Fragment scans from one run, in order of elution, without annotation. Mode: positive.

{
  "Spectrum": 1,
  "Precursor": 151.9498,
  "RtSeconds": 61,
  "productMz": [135.1031,134.0976,134.9408,120.0823,142.9816,150.0589,150.1318,124.0735,136.1066,95.0000,116.9321,148.1124,110.9235,114.9204,94.0692,106.0638,97.9910,110.9759],
  "rel": [999,609,339,261,232,182,176,173,173,170,163,163,160,160,148,148,145,141]
}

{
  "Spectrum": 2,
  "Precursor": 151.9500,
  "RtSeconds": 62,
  "productMz": [135.1047,116.9299,134.9432,150.1260,134.0966,122.0204,97.9693,136.1126,138.0979,129.0708,120.0837,137.1057,148.1245,118.0715,134.0561,135.9152],
  "rel": [999,281,260,248,231,130,114,114,109,101,95,93,89,85,76,33]
}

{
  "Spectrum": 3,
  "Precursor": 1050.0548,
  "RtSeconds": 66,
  "productMz": [129.0527,729.3434,825.1755,130.1600,175.0360,876.0629,939.7072,644.0073,1009.9928,225.1132,803.3741,791.0512,999.7977,1031.9375,943.9643,944.0193,315.2296,847.9294],
  "rel": [999,181,171,166,142,140,137,111,111,101,101,98,96,78,72,72,67,62]
}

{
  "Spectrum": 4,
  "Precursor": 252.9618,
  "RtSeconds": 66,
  "productMz": [234.9506,216.9423,236.9511,198.9303,200.9259,235.9534,173.0119,115.0741,218.9375,199.9337,233.9017,148.9954,108.0891,200.9461,158.9289,242.9143,91.0517,126.9901],
  "rel": [999,320,247,145,120,119,102,100,88,84,63,61,60,60,60,60,59,58]
}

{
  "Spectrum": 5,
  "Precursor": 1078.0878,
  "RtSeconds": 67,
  "productMz": [157.0835,282.1270,158.0835,270.0346,949.6230,913.0317,157.0526,930.5604,1074.9037,1050.9617,1033.1980,156.9902,944.0070,1051.9167,157.8192,860.6337],
  "rel": [999,125,123,93,77,76,71,62,58,55,52,49,46,39,25,25]
}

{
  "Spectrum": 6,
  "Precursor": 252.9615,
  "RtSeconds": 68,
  "productMz": [234.9511,198.9312,216.9396,252.9590,200.9311,218.9382,235.9583,236.9476,199.9305,158.9334,199.9012,145.0188,170.9720,221.9237,172.9334,140.9684,243.8986,249.1450],
  "rel": [999,478,426,190,170,144,137,116,102,77,72,69,67,67,66,65,64,61]
}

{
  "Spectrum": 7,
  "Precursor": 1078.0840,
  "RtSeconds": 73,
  "productMz": [157.0825,158.0868,867.9707,331.1754,1058.7505,942.6871,1019.5027,1037.9244,1040.9337,967.4360,1039.9130,158.9839,943.9891,943.9606],
  "rel": [999,110,101,82,74,63,61,60,52,49,49,43,41,38]
}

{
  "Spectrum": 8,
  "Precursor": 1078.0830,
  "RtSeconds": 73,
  "productMz": [157.0837,157.0502,158.0896,943.9927,920.1360,1039.9329,160.0700,886.1597,158.0519,923.5742,847.6752,154.0444,282.2475,514.8033,867.6722,1033.9792,156.0591,1037.8994],
  "rel": [999,232,171,124,121,121,116,91,86,78,76,73,71,66,65,65,63,55]
}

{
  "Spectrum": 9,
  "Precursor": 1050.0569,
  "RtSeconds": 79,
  "productMz": [129.0521,130.0518,1047.9344,225.0119,840.6379,124.0359,906.6147,834.6245,945.9961,1031.9001,929.0557,1033.9149,900.0590,1029.9128,1005.9813],
  "rel": [999,105,101,99,90,88,86,81,77,77,75,70,64,62,50]
}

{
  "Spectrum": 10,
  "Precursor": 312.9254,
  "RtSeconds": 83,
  "productMz": [276.9093,294.9155,312.9280,278.9076,276.8800,279.9117,297.9318,125.9539,169.0170,225.9682,269.8908,253.9079,197.1532,237.1056,196.9213,214.9323,296.9237,218.0921],
  "rel": [999,898,391,268,230,219,208,197,197,197,186,183,181,181,178,175,175,170]
}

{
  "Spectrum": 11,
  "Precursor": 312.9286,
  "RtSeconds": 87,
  "productMz": [294.9188,276.9097,296.9223,256.8967,259.8985,295.9176,299.8936,251.8950,311.1264,278.9105,169.0662,241.9073,272.9631,275.9172,288.8883,136.9311,189.9683,291.1230],
  "rel": [999,619,380,345,316,274,264,248,242,235,226,222,216,213,213,206,206,206]
}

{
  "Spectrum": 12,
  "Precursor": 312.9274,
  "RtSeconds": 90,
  "productMz": [294.9162,312.9273,276.9097,276.8862,251.9045,295.9209,258.8984,296.9264,277.9009,207.9093,234.0844,301.9039,243.9123,300.8992,230.9405,269.9169,199.0495,265.0152],
  "rel": [999,651,574,467,419,364,316,284,277,264,245,239,232,232,229,229,222,222]
}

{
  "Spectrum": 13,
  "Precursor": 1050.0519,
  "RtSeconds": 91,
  "productMz": [129.0522,130.1607,1047.9197,131.0546,782.6998,755.2557,801.2267,1032.9358,1030.8964,130.0563,848.9210,1029.8551,1024.0067,855.6258,1029.9281,803.7693,943.9769],
  "rel": [999,142,126,118,118,113,105,103,97,92,92,87,82,76,74,68,50]
}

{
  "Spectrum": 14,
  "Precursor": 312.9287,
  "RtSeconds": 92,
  "productMz": [294.9172,276.9064,278.8999,296.9160,258.9011,269.9562,255.8429,294.9556,105.9602,288.8997,111.0472,242.9485,230.8861,241.8980,149.9761,210.9594,296.1978,300.8813],
  "rel": [999,452,396,324,287,234,190,187,181,181,179,176,173,170,167,167,167,167]
}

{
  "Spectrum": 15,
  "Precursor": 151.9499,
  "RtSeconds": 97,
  "productMz": [135.1053,120.0835,134.0954,134.9415,115.0527,136.1051,93.0720,116.9317,97.9910,106.0629,129.9337,132.0795,91.9293,132.0086,150.1235,139.9330,110.0637,137.1081],
  "rel": [999,462,360,158,148,146,140,130,125,125,125,125,123,107,107,100,92,82]
}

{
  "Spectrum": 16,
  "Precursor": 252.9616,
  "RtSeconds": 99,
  "productMz": [234.9514,216.9402,236.9451,198.9312,217.9433,218.9359,235.9471,200.9294,152.9495,199.9281,202.9353,182.9247,138.9670,204.9324,232.9358,149.0116,216.9766,241.9288],
  "rel": [999,546,531,461,312,273,247,239,216,141,136,130,127,125,122,117,117,110]
}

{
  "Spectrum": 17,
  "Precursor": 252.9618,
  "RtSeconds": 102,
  "productMz": [234.9509,216.9413,200.9221,198.9304,236.9480,174.9879,252.9642,214.9279,185.9087,201.9236,147.9283,178.1115,203.9252,239.9361,178.9013,146.9158,176.9043,196.9238],
  "rel": [999,481,384,330,312,196,193,127,105,105,103,103,103,103,102,99,95,95]
}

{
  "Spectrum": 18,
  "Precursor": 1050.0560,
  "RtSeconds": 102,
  "productMz": [129.0524,831.1199,826.7021,130.1564,943.9937,131.1684,131.0567,835.1352,911.8044,921.6082,130.0584,820.6648,842.4438,221.1592,963.6009,804.7336,790.6254,944.9851],
  "rel": [999,272,234,221,217,214,191,191,191,191,178,175,175,169,152,140,130,130]
}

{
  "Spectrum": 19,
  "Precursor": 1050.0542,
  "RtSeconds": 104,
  "productMz": [129.0525,465.3973,938.0543,1047.9380,236.1685,896.9918,1029.9290,899.4432,130.0550,148.9735,851.6711,813.1566,949.0705,783.2228,895.6154,1009.4929,221.1533,955.9374],
  "rel": [999,181,163,151,149,149,146,143,137,134,131,128,128,122,122,122,117,111]
}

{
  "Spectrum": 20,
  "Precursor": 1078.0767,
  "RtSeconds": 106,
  "productMz": [157.0832,157.0482,144.0836,932.0353,158.0910,161.1091,1033.2167,929.6920,943.9852,837.8006,159.0918,277.1415,159.9640,770.6638,947.7100,967.5654,898.5662,169.1126],
  "rel": [999,284,280,138,135,123,84,83,76,73,71,70,68,62,54,54,44,41]
}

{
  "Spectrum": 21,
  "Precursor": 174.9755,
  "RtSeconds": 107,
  "productMz": [158.9694,156.9640,122.9485,174.9792,140.9598,115.9682,120.9537,138.9612,133.9773,124.9745,166.9354,157.9604,89.9593,142.9836,110.9780,163.9659,125.9918,171.0255],
  "rel": [999,576,523,502,464,441,417,362,186,177,170,135,124,108,102,99,92,88]
}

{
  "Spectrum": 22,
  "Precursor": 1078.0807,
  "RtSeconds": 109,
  "productMz": [157.0838,161.1090,154.0888,159.0844,939.1466,156.0566,865.2233,158.0913,254.0887,144.0803,144.0546,993.8229,830.6620,944.9924,1006.0254,924.5177,1037.9440,1049.9363],
  "rel": [999,133,101,90,90,83,71,66,66,62,56,44,42,42,42,39,28,26]
}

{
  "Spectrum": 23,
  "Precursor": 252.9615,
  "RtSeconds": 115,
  "productMz": [234.9492,198.9304,236.9471,216.9397,200.9257,158.9235,203.9339,182.9182,101.9468,188.9137,235.9442,170.8955,115.9597,126.9700,155.0339,212.9281,237.8723,107.9609],
  "rel": [999,746,547,534,417,198,175,143,141,140,138,128,122,122,122,122,122,121]
}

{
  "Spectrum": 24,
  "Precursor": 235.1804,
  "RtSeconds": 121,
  "productMz": [198.9291,183.9135,216.9434,184.9403,208.9294,134.9393,142.0078,212.9342,218.9419,136.9289,163.0042,232.9621,121.9612,136.0639,177.9207,222.9360,116.9348,97.9951],
  "rel": [999,824,766,576,576,510,510,503,489,474,467,467,459,459,459,452,445,437]
}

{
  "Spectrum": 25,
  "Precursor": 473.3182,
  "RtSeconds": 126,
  "productMz": [473.3208,223.0660,413.2621,207.0698,353.1206,272.8909,405.8663,420.3919,379.1994,190.0205,201.0397,333.8539,152.0231,273.1178,353.8802,459.3468,393.8204,434.9280],
  "rel": [999,333,250,227,186,173,170,170,168,160,155,155,152,150,145,145,142,139]
}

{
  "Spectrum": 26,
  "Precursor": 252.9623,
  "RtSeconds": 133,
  "productMz": [234.9516,216.9404,198.9297,236.9483,152.9569,180.9209,200.9233,235.9501,186.9084,142.0812,182.9110,195.9171,213.9268,217.9418,203.9140,212.9208,241.9505,159.9540],
  "rel": [999,481,468,262,232,171,146,144,135,131,127,127,123,123,120,120,120,114]
}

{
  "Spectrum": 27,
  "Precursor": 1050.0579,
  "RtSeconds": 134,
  "productMz": [129.0525,130.0571,945.0049,803.1605,744.7534,124.0382,838.3200,115.0400,231.1402,943.9910,761.7183,1033.9032,851.7360,960.9601,1029.9449],
  "rel": [999,305,193,183,172,151,136,133,123,120,94,94,91,89,47]
}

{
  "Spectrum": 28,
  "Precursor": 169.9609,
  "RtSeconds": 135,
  "productMz": [116.9306,134.9440,152.9525,108.9257,164.9639,124.9820,92.9492,117.9333,107.9630,167.0667,95.0447,124.0736,110.9739,116.9972,143.9591,105.9644,112.0857,135.9455],
  "rel": [999,762,527,343,243,240,217,173,170,170,167,167,164,158,158,152,152,152]
}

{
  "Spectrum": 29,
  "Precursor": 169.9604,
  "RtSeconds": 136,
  "productMz": [116.9316,134.9421,152.9546,118.9361,124.9730,128.9353,125.9717,141.0559,126.9408,110.9252,130.0200,119.0294,111.9214,130.9327,136.9800,100.9365,46.0565,131.0592],
  "rel": [999,745,352,230,216,216,204,204,177,165,157,130,121,109,98,95,77,74]
}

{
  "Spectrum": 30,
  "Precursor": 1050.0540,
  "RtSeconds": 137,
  "productMz": [129.0519,1029.9268,805.1581,876.0693,157.0850,853.3279,130.0531,847.8255,1028.9230,933.9149,126.0499,1006.3283,429.2354,922.7092,1031.9115,859.6416,147.0632,986.9521],
  "rel": [999,207,152,141,139,134,130,123,123,121,118,112,105,100,100,93,91,91]
}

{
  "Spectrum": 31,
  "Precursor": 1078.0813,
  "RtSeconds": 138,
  "productMz": [157.0837,90.9891,96.1050,944.0084,273.1472,158.0844,175.1019,159.0869,157.8457,814.6788,967.9745,430.2048,160.1933,1052.9626,682.7191,1059.9812],
  "rel": [999,117,108,91,89,87,85,77,76,68,66,60,59,55,45,34]
}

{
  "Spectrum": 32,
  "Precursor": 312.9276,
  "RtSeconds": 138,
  "productMz": [294.9171,276.9054,258.8987,311.1477,256.8881,193.8972,194.9100,170.9631,174.8966,117.9332,236.8727,208.8602,208.9264,219.9240,155.9372,259.8952,264.9079,156.8905],
  "rel": [999,610,573,389,262,252,228,225,211,208,208,205,205,205,201,201,198,194]
}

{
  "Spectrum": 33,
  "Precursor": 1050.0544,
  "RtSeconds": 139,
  "productMz": [129.0529,130.0562,884.5896,818.8875,141.0912,127.0529,157.0800,1005.9825,825.5986,943.9818,855.6895,1047.9375,943.8909,976.6125,246.1695,745.2090,944.3985,1029.9504],
  "rel": [999,194,159,131,123,121,117,113,104,77,75,75,73,73,67,67,67,65]
}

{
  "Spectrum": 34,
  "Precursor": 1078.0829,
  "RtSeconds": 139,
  "productMz": [157.0841,157.1096,857.6933,157.0484,153.0528,864.0874,158.0890,957.7784,834.1641,944.0046,954.6583,904.6916,894.6868,936.2147,946.5740,1037.8535,950.9662,848.6539],
  "rel": [999,162,157,144,131,131,124,114,109,96,89,78,73,68,66,61,56,53]
}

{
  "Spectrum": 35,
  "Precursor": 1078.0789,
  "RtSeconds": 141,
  "productMz": [157.0829,157.0493,158.0858,157.1073,158.0468,767.4684,973.4743,872.3324,953.5580,940.8973,998.2379,135.0072,1004.0374,158.1794,941.9720,943.9827],
  "rel": [999,183,155,150,142,116,107,96,85,74,70,57,57,48,48,39]
}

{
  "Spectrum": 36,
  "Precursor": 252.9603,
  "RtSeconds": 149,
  "productMz": [216.9397,198.9278,234.9505,200.9257,199.9376,236.9500,165.9032,158.9291,183.9327,140.9183,213.9304,155.8824,174.8938,110.9758,211.9026,168.9254,161.9157,236.0157],
  "rel": [999,880,845,390,339,310,256,242,224,218,205,183,175,164,164,159,154,151]
}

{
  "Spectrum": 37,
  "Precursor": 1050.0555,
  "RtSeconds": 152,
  "productMz": [129.0527,817.7261,944.0096,129.1048,943.9626,839.7202,945.0347,1033.9655,130.0585,644.0125,130.8655,939.5670,827.2178,957.5075,920.6122,983.8904,850.7831,946.6077],
  "rel": [999,240,158,138,130,121,121,119,116,116,104,104,96,96,82,79,76,76]
}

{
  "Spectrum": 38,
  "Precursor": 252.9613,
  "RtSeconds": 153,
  "productMz": [234.9513,236.9480,198.9332,176.9376,216.9409,214.9192,183.9165,218.9349,199.9291,235.9548,242.9142,236.9001,241.9411,221.9189,222.9654,212.2157,250.9986,230.9392],
  "rel": [999,537,306,251,243,235,203,201,190,158,158,156,156,146,146,144,144,140]
}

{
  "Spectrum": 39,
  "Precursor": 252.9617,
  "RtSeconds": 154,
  "productMz": [234.9498,198.9304,216.9414,236.9467,235.9488,235.0027,218.9364,208.9378,217.9421,164.9255,174.9867,178.9472,185.9166,232.0881,186.9356,218.9628,164.9817,138.9811],
  "rel": [999,669,513,500,231,225,219,189,181,161,157,155,145,145,143,143,131,127]
}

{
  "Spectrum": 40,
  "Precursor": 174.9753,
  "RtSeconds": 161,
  "productMz": [140.9582,174.9757,122.9480,120.9536,158.9693,156.9628,138.9590,157.9650,139.9576,134.9460,125.9896,107.9236,154.9893,142.9761,115.9661,117.9268,124.9783,135.1044],
  "rel": [999,819,749,529,401,357,231,215,201,198,189,187,177,158,156,154,154,151]
}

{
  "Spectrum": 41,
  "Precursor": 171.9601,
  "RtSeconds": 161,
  "productMz": [116.9312,152.9537,115.9675,142.9862,133.9792,138.9545,117.9285,134.9424,115.9875,118.9360,136.9474,124.9764,163.9611,162.9761,106.9625,127.9428,97.9566,143.9877],
  "rel": [999,519,426,398,385,363,277,255,239,229,229,220,220,207,204,204,194,194]
}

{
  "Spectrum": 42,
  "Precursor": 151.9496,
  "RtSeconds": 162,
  "productMz": [135.1036,134.0984,134.9435,116.9304,136.1061,120.0811,121.0844,150.1288,107.0693,137.1104,142.9864,106.0636,135.1252,140.9495],
  "rel": [999,394,337,234,234,163,147,137,135,121,112,108,55,53]
}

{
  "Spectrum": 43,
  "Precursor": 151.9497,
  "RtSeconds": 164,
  "productMz": [134.0970,135.1049,116.9357,136.1071,120.0790,90.9075,150.1288,121.0851,134.9428,134.0125,117.9355,108.0850,117.0596,150.0005,148.1150,142.8961,127.0014],
  "rel": [999,967,377,370,354,338,332,220,214,169,153,115,112,105,96,73,64]
}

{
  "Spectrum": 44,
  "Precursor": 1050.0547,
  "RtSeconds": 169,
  "productMz": [129.0531,775.2848,804.6898,130.0564,891.8860,948.2012,889.5933,895.0984,944.0569,943.9896,129.9679,1046.3800,899.8025,130.9977,132.9043,430.2422,653.0496,702.7126],
  "rel": [999,166,161,158,132,127,125,119,114,109,104,99,93,88,88,88,88,83]
}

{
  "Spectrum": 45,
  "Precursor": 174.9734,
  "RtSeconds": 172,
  "productMz": [174.9736,158.9700,156.9651,120.9520,140.9589,138.9555,139.9497,122.9495,170.9632,107.0880,157.9605,142.9827,93.0701,106.9603,124.9708,143.9782,132.8974,89.9574],
  "rel": [999,868,850,811,798,263,233,206,186,161,161,156,151,151,146,144,139,136]
}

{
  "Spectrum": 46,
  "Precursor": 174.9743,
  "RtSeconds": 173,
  "productMz": [138.9548,174.9757,156.9648,140.9587,120.9523,158.9702,122.9494,121.9546,163.9634,134.9433,116.9304,139.9566,133.9838,155.9398,146.9667,131.0638,154.9621,107.9630],
  "rel": [999,974,899,891,871,790,561,282,279,254,226,196,186,184,181,179,176,161]
}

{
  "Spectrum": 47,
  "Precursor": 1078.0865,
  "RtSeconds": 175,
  "productMz": [157.0835,158.0853,886.8466,816.7137,135.0003,763.2455,814.6220,244.1379,157.0484,1060.4218,941.6119,909.0730,157.1075,874.6971,878.7573,944.9963,795.2271,107.9691],
  "rel": [999,214,113,101,100,100,100,98,96,91,88,83,82,80,80,80,77,75]
}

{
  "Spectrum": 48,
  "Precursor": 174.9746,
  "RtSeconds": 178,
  "productMz": [138.9519,158.9722,174.9758,140.9594,133.9761,122.9486,116.9314,156.9727,120.9533,152.9519,142.9838,136.9544,168.9635,115.9692,134.9425,106.9685,139.9683,132.9019],
  "rel": [999,943,880,847,781,705,673,666,580,353,274,270,228,224,211,208,201,198]
}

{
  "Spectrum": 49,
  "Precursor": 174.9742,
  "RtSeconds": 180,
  "productMz": [138.9515,122.9495,174.9747,156.9632,158.9705,140.9573,120.9521,150.9571,134.9433,139.9522,118.9187,139.0164,172.9675,130.9794,105.9459,172.9308,156.9953,146.9546],
  "rel": [999,945,873,835,755,741,526,344,320,180,177,177,177,172,169,161,158,156]
}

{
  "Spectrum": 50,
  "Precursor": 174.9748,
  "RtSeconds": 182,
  "productMz": [138.9517,140.9585,174.9748,158.9692,122.9480,156.9625,120.9567,115.9718,118.9375,133.9797,106.9623,154.9843,134.9402,106.9376,130.0722,139.9651,142.9841,96.9418],
  "rel": [999,765,735,628,592,563,292,275,238,228,171,169,152,150,145,145,145,137]
}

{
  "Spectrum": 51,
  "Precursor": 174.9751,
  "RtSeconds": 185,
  "productMz": [158.9703,140.9583,122.9493,138.9541,174.9741,120.9525,115.9676,139.9518,156.9682,172.9674,133.9802,142.9841,154.9844,124.9757,116.9670,143.9830,97.9595,150.9536],
  "rel": [999,815,441,412,405,303,295,246,208,166,162,157,153,151,142,142,140,131]
}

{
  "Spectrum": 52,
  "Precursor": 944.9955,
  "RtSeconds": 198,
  "productMz": [944.9974,763.6631,941.5137,746.6655,879.6656,683.7279,445.1346,129.0504,784.2089,818.6083,654.3362,842.5886,771.4484,486.8529,730.6552,792.6863,415.4765],
  "rel": [999,945,892,803,803,767,731,713,678,678,624,553,500,481,428,392,303]
}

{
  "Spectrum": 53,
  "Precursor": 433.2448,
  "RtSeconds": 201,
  "productMz": [169.1331,120.0814,217.1358,197.1295,121.0867,170.1337,245.1326,286.1783,126.0543,370.6556,189.1241,301.1607,301.8173,102.0552,397.1048,233.0319,290.8953,198.1267],
  "rel": [999,920,619,516,307,276,276,273,253,199,197,186,186,179,179,176,176,174]
}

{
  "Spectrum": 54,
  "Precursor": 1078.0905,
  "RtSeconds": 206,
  "productMz": [157.0843,159.0995,868.6161,181.0883,757.1223,1072.9020,157.0452,441.3264,158.0569,944.0071,992.6627,955.2064,854.2004,966.6133,833.1476,904.1058,1026.2438,1003.7039],
  "rel": [999,152,143,134,134,127,123,123,118,102,102,98,95,93,91,91,91,79]
}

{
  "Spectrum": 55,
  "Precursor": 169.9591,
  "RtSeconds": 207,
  "productMz": [134.9413,116.9325,152.9531,137.0989,141.0677,140.9732,114.9525,141.0512,97.9911,123.9628,131.9973,134.9888,167.0383,144.0547,102.0613,144.0379],
  "rel": [999,524,481,190,190,162,153,153,141,138,126,116,116,101,77,64]
}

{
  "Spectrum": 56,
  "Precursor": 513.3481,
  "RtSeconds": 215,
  "productMz": [284.1968,171.1141,199.1809,143.1179,240.1708,136.0754,185.1266,116.0743,232.0761,229.1562,120.0826,371.4380,395.9796,215.1512,447.1612,171.1479,153.0012,236.0831],
  "rel": [999,717,310,284,246,234,234,198,189,175,166,164,155,148,148,146,143,143]
}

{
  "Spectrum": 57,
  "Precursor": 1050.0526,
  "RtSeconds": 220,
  "productMz": [129.0519,1044.4164,1047.4558,882.6137,1046.7267,205.1036,186.0848,128.9714,1048.1050,318.2012,1024.6370,205.1264,899.1152,130.0585,136.0754,878.8986,663.2911,908.5807],
  "rel": [999,206,201,157,157,147,142,136,129,126,126,124,113,106,103,82,75,72]
}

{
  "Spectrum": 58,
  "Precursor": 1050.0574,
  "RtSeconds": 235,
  "productMz": [129.0536,996.8739,129.0776,301.1401,792.6418,1033.9080,802.7482,252.1698,871.6214,945.0287,796.1308,872.7499,439.2507,862.6548,708.8400,835.1704,916.7276,421.1917],
  "rel": [999,246,223,223,197,181,162,152,149,145,142,136,126,123,116,116,116,113]
}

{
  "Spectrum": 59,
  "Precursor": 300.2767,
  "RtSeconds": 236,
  "productMz": [140.1422,263.7356,290.9057,231.9912,247.0917,260.9230,209.1519,215.0578,127.0372,280.9249,171.1211,221.1446,251.9266,300.2774,213.8949,246.8884,272.8973,253.9428],
  "rel": [999,590,431,266,241,241,238,238,228,228,219,219,219,219,216,212,212,209]
}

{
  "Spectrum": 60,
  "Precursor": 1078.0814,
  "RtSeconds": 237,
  "productMz": [157.0852,867.1912,159.0818,1049.2334,944.0443,157.0476,336.1303,158.0919,926.0673,340.2110,748.4182,337.0979,531.2700,930.6395,996.9434,162.9100,943.9464,943.9997],
  "rel": [999,230,195,186,171,168,168,152,149,130,130,127,121,118,115,109,102,99]
}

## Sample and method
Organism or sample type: Acropora yongei
Instrument: maXis
Method: C18 UPLC, positive ESI, maXis Q-TOF
Material: coral tissue extract
Extract: 70% methanol
Project: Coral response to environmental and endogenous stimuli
